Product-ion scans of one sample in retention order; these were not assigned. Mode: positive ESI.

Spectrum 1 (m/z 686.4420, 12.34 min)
133.0848 (24.3%); 173.1170 (24.3%); 177.1181 (22.7%); 186.1218 (29.1%); 221.0457 (33.6%); 226.9490 (23.5%); 253.2885 (28.7%); 261.1634 (24.3%); 267.1827 (29.1%); 295.1177 (42.9%); 313.1340 (51.4%); 315.3023 (21.9%); 351.1832 (22.7%); 405.1544 (24.3%); 429.2177 (22.3%); 453.2765 (21.1%); 508.9482 (22.3%); 518.8533 (23.5%); 540.4048 (23.1%); 557.0943 (24.3%); 612.1138 (23.1%); 617.3630 (21.9%); 619.4244 (24.3%); 620.6223 (22.7%); 665.4811 (21.9%); 683.4345 (37.6%); 684.4483 (100.0%); 686.4438 (58.3%)

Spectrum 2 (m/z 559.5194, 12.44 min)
90.9788 (21.3%); 93.0746 (22.7%); 158.9652 (17.0%); 188.9697 (20.7%); 202.1278 (16.3%); 216.9211 (25.0%); 218.9143 (22.3%); 226.9471 (16.3%); 256.2748 (21.3%); 261.1059 (20.7%); 281.1416 (23.7%); 304.1984 (16.3%); 337.1006 (21.0%); 349.1935 (17.7%); 355.1999 (21.0%); 385.2545 (17.0%); 395.9408 (17.3%); 399.2347 (16.7%); 401.8048 (17.3%); 499.2857 (18.3%); 500.3702 (16.3%); 515.3384 (44.7%); 516.3575 (17.7%); 531.3997 (20.3%); 557.0388 (23.7%); 557.4421 (33.3%); 557.5194 (23.0%); 559.5205 (100.0%)

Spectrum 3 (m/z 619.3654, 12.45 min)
117.0960 (11.3%); 150.9872 (13.9%); 175.0345 (10.9%); 188.0253 (10.7%); 213.0712 (10.9%); 218.9937 (13.7%); 226.9457 (12.0%); 229.1588 (15.6%); 240.2276 (11.1%); 243.8430 (11.8%); 270.9756 (11.8%); 286.9996 (14.3%); 343.1315 (10.9%); 348.2839 (13.5%); 358.1846 (11.6%); 371.1596 (10.9%); 421.2411 (11.8%); 481.2703 (16.5%); 483.1605 (10.9%); 560.5350 (12.6%); 565.4027 (13.7%); 616.3123 (11.1%); 617.1960 (11.8%); 617.2948 (11.3%); 617.3590 (10.3%); 617.4080 (16.7%); 617.5790 (14.1%); 619.3698 (100.0%)

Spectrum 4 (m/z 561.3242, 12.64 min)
123.0775 (8.2%); 124.0897 (9.9%); 132.9887 (9.1%); 175.9509 (8.5%); 176.0670 (11.0%); 210.0496 (8.5%); 216.9304 (8.5%); 218.9215 (14.2%); 226.9524 (14.9%); 233.1689 (9.1%); 307.1943 (9.6%); 309.0123 (9.0%); 366.6617 (9.4%); 379.1296 (9.0%); 425.1382 (8.2%); 439.2428 (9.1%); 462.1657 (10.4%); 462.3666 (9.0%); 481.6583 (11.3%); 490.3443 (8.7%); 513.2092 (11.0%); 514.9309 (11.9%); 540.5811 (11.1%); 558.4977 (10.5%); 559.3838 (100.0%); 559.4694 (8.8%); 559.5176 (94.0%); 561.3273 (61.0%)

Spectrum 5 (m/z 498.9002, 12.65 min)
90.9787 (18.0%); 158.9624 (36.4%); 161.0180 (14.2%); 164.0811 (14.5%); 177.1157 (18.9%); 180.9218 (18.9%); 184.9060 (17.2%); 212.2363 (18.0%); 216.9245 (14.5%); 225.8897 (18.9%); 226.9531 (100.0%); 227.9530 (18.3%); 255.2605 (15.1%); 256.2683 (14.5%); 298.0236 (16.6%); 310.8286 (19.2%); 314.8792 (15.1%); 340.3604 (19.5%); 359.3819 (22.5%); 364.1916 (17.5%); 372.1552 (15.1%); 429.2799 (18.3%); 496.3354 (16.6%); 496.4205 (14.5%); 496.5575 (16.3%); 496.8242 (17.5%); 497.3323 (28.1%); 497.3648 (27.2%)

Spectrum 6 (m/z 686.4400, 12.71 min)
90.9766 (29.7%); 132.9883 (40.1%); 162.9926 (25.7%); 186.1242 (29.7%); 203.0666 (30.7%); 214.1514 (26.2%); 216.9221 (24.3%); 226.9449 (28.2%); 239.0525 (26.2%); 244.0502 (24.8%); 298.0262 (35.6%); 299.2973 (36.6%); 356.0609 (24.3%); 362.9435 (24.3%); 409.2614 (29.7%); 430.0905 (30.7%); 447.2983 (31.7%); 485.3419 (27.2%); 491.4396 (30.7%); 559.9498 (27.7%); 615.3927 (29.7%); 620.5218 (25.2%); 620.9730 (27.7%); 662.4322 (28.7%); 683.4351 (92.0%); 684.4410 (100.0%); 684.7042 (31.7%); 686.4393 (97.5%)

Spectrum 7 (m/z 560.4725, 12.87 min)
123.0845 (73.0%); 158.9655 (70.8%); 226.9546 (65.2%); 281.2923 (48.3%); 291.9471 (43.8%); 313.1856 (49.5%); 333.0949 (42.7%); 333.1965 (53.9%); 385.1579 (49.5%); 411.2932 (57.3%); 457.3079 (49.5%); 460.6767 (58.5%); 467.8556 (67.4%); 470.3141 (47.2%); 478.7671 (53.9%); 500.3892 (42.7%); 501.3858 (47.2%); 515.3256 (100.0%); 516.3242 (88.7%); 541.4888 (49.5%); 557.2795 (41.6%); 557.5157 (56.2%); 557.5752 (55.1%); 558.3077 (58.5%); 558.4110 (51.7%); 558.4507 (61.8%); 558.4862 (44.9%); 558.5191 (53.9%)

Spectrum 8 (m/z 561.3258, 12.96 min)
90.9752 (9.8%); 118.0987 (18.5%); 125.0507 (15.9%); 153.0931 (13.1%); 158.9621 (13.3%); 172.0573 (11.2%); 176.0648 (12.2%); 281.2989 (11.0%); 282.2867 (11.0%); 283.0086 (10.0%); 288.1957 (12.2%); 294.1181 (10.5%); 309.3382 (12.6%); 343.1138 (10.3%); 358.1065 (12.4%); 458.2861 (13.8%); 469.3203 (14.7%); 474.9902 (15.0%); 481.9869 (10.0%); 503.2882 (15.2%); 515.3225 (20.6%); 516.3271 (10.3%); 529.4825 (10.5%); 542.3542 (11.9%); 558.5002 (11.2%); 559.3940 (82.7%); 559.5197 (38.3%); 561.3265 (100.0%)

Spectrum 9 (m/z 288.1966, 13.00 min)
47.9136 (6.7%); 55.9680 (12.4%); 98.8739 (7.0%); 105.9338 (6.6%); 109.0833 (6.6%); 129.0481 (9.5%); 145.0240 (9.9%); 146.0617 (37.5%); 147.0691 (16.5%); 148.0875 (8.0%); 148.1142 (6.4%); 149.0568 (10.6%); 161.0427 (11.0%); 168.9762 (10.2%); 175.0654 (100.0%); 176.0692 (22.2%); 177.0819 (10.7%); 185.0742 (6.6%); 186.0556 (44.2%); 187.0594 (9.8%); 188.0703 (31.6%); 189.0787 (7.5%); 189.1069 (11.2%); 200.1183 (8.3%); 202.0828 (8.4%); 214.0799 (8.3%); 286.1793 (13.8%); 288.1990 (79.1%)

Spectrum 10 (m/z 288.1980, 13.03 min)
70.0800 (8.5%); 74.9737 (10.2%); 78.9638 (10.1%); 120.1254 (10.4%); 133.0512 (9.2%); 146.0621 (22.8%); 147.0691 (31.5%); 174.0426 (8.5%); 175.0636 (100.0%); 176.0669 (36.4%); 184.1133 (9.9%); 186.0608 (39.2%); 186.0876 (8.9%); 187.0606 (22.6%); 188.0719 (26.5%); 189.0779 (18.4%); 200.0652 (7.7%); 203.0908 (10.2%); 204.0978 (7.9%); 214.0803 (10.4%); 226.2528 (7.7%); 236.1666 (8.2%); 240.2657 (8.4%); 243.9155 (9.2%); 258.1922 (10.7%); 286.1817 (31.3%); 286.3230 (9.5%); 288.1987 (85.9%)

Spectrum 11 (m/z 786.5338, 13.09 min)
83.0642 (11.4%); 105.0718 (9.4%); 116.8745 (9.1%); 123.0882 (10.6%); 124.0880 (100.0%); 125.0851 (26.4%); 125.1105 (11.4%); 185.1121 (9.3%); 203.1258 (9.8%); 216.9217 (16.2%); 244.8467 (10.9%); 299.1401 (12.6%); 408.9451 (9.8%); 432.0400 (9.1%); 452.7990 (10.9%); 461.2945 (10.1%); 470.3646 (8.9%); 483.3571 (11.7%); 496.2517 (9.9%); 522.9738 (10.1%); 538.4176 (9.4%); 573.4099 (10.1%); 607.4120 (9.4%); 663.4649 (12.4%); 665.4462 (9.6%); 720.3486 (9.6%); 782.5029 (9.1%); 783.5455 (10.7%)

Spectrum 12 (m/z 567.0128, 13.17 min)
90.9988 (13.8%); 91.0875 (9.0%); 150.1634 (10.4%); 158.9992 (57.5%); 175.9889 (8.1%); 193.0525 (8.6%); 224.9713 (9.9%); 226.9317 (10.8%); 227.0019 (100.0%); 228.0032 (9.1%); 243.1447 (13.6%); 248.1427 (14.3%); 271.1878 (12.0%); 283.3305 (9.9%); 294.2968 (7.2%); 294.9979 (11.1%); 307.1352 (9.0%); 312.3873 (9.9%); 332.0817 (7.9%); 343.2017 (9.9%); 343.2901 (11.3%); 430.9931 (7.2%); 452.1311 (8.6%); 500.2334 (10.8%); 525.1348 (7.5%); 564.7335 (11.7%); 564.9526 (10.0%); 565.4962 (16.5%)

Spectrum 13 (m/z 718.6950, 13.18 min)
90.9946 (9.4%); 95.1039 (10.0%); 106.9718 (9.4%); 107.9879 (18.7%); 120.9935 (29.0%); 123.1429 (12.3%); 182.0537 (11.1%); 186.1594 (11.6%); 216.9657 (10.2%); 227.0004 (65.3%); 232.0366 (9.7%); 241.2913 (10.2%); 243.9903 (26.9%); 259.9812 (10.2%); 265.3136 (9.5%); 286.9759 (10.5%); 309.3761 (11.8%); 313.3368 (15.6%); 339.3672 (9.8%); 363.0076 (10.2%); 495.3802 (10.0%); 552.6232 (11.0%); 575.6222 (19.0%); 576.6381 (19.7%); 577.6463 (100.0%); 578.6472 (54.1%); 663.5974 (13.4%); 712.8025 (12.1%)

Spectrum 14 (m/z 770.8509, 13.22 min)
90.9765 (6.7%); 120.9669 (7.3%); 146.9349 (8.4%); 158.9648 (13.8%); 174.9340 (6.2%); 196.9909 (6.0%); 216.9206 (6.9%); 226.9514 (100.0%); 227.8802 (6.4%); 228.9632 (7.5%); 268.0765 (6.3%); 294.9341 (22.1%); 334.9385 (8.3%); 335.8851 (6.8%); 336.9294 (9.6%); 338.0966 (9.5%); 362.9278 (22.6%); 369.8976 (6.2%); 430.9126 (26.9%); 431.8401 (7.9%); 431.9186 (5.9%); 440.8427 (6.7%); 496.8837 (7.3%); 498.9018 (19.1%); 603.8972 (6.2%); 634.8756 (6.4%); 702.8677 (6.4%); 704.4809 (7.0%)

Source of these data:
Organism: Staphylococcus aureus
MS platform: maXis
Preparation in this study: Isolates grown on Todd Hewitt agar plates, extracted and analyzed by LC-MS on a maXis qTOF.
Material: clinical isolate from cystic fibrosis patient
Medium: Todd Hewitt agar
Title: CF Strains Todd Hewitt Agar
Tags: Cystic fibrosis, bacterial isolates
